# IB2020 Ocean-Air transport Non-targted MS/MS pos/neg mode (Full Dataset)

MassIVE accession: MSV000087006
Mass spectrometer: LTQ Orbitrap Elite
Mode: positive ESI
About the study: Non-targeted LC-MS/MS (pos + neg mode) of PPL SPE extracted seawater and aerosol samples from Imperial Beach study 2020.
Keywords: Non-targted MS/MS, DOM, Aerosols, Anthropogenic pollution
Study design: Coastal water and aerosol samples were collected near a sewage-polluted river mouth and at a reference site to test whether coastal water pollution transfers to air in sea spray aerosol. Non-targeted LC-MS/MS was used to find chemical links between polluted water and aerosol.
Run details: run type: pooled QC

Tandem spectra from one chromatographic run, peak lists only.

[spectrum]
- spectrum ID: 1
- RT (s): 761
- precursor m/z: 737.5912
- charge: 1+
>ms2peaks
737.588/100
81.953/5
82.065/2
81.958/1
82.070/1

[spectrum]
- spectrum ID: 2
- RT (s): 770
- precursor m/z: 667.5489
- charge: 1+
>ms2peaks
311.294/100
667.546/37
312.297/27
283.262/6
313.300/3

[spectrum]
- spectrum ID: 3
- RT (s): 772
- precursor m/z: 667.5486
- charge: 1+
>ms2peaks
667.546/100
311.294/7
312.297/5
283.262/2
313.300/1

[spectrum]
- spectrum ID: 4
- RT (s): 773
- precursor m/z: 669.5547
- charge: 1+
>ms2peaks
669.552/100
668.549/56
669.693/2
669.648/2
668.689/1
669.759/1
668.643/1
668.753/1

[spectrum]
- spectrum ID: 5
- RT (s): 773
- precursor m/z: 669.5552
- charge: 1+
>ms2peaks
669.552/100
668.549/52
669.650/2
669.693/2
669.757/1
668.689/1
669.831/1

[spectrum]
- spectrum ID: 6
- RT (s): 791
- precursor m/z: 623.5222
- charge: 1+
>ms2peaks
623.520/100
69.280/5
69.392/2

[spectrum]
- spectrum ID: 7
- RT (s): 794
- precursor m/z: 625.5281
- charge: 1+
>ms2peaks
625.526/100
624.523/67
625.709/1
625.606/1
624.706/1
624.603/1
